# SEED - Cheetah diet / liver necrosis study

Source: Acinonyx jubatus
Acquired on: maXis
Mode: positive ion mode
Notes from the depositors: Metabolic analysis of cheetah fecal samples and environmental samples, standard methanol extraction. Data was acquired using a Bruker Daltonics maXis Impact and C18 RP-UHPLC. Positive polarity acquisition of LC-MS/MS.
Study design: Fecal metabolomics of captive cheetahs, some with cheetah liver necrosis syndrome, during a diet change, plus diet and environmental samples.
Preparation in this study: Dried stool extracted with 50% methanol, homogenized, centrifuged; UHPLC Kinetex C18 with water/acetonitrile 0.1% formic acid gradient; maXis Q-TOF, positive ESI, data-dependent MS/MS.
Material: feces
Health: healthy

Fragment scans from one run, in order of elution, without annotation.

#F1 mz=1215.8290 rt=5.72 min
ProductMz    RA
-------------------------
821.526      52
823.539      1000
824.543      502
825.545      138

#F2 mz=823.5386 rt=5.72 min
ProductMz    RA
-------------------------
357.280      27
413.236      43
429.239      31
430.265      16
431.249      127
432.248      27
433.229      15
437.264      40
449.257      123
450.259      33
467.266      102
468.268      29
618.390      17
618.897      16
627.390      23
775.529      19
788.529      16
805.523      165
806.531      87
807.539      35
821.518      114
823.540      1000

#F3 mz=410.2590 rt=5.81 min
ProductMz    RA
-------------------------
145.104      689
309.267      1000
355.262      911

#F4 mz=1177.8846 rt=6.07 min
ProductMz    RA
-------------------------
339.269      63
357.280      1000
358.283      269
375.290      190
376.293      51
785.593      158
786.596      88

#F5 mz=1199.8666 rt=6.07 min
ProductMz    RA
-------------------------
415.283      1000
416.286      259
417.289      40
433.293      122
807.574      192
808.577      104

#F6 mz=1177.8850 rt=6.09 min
ProductMz    RA
-------------------------
339.269      62
357.280      1000
358.283      262
375.290      172
376.294      47
785.593      127
786.596      68

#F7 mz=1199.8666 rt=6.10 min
ProductMz    RA
-------------------------
413.267      106
415.283      1000
416.287      260
417.290      42
433.294      119
807.575      163
808.579      82

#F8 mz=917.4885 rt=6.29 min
ProductMz    RA
-------------------------
109.030      49
917.485      1000

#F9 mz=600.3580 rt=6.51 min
ProductMz    RA
-------------------------
559.328      249
560.332      84
577.342      1000
578.345      381
579.350      89
595.350      288
596.354      84

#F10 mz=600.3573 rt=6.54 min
ProductMz    RA
-------------------------
559.333      236
560.338      119
577.342      1000
578.342      402
579.348      92
595.352      371
596.355      122
597.356      54

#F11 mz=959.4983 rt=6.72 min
ProductMz    RA
-------------------------
109.029      42
959.498      1000

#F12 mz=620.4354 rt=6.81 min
ProductMz    RA
-------------------------
125.993      41
331.955      61
351.958      63
393.971      217
413.979      108
415.972      122
455.988      157
457.985      46
475.994      211
477.990      303
478.993      41
540.005      1000
541.008      71
558.017      306
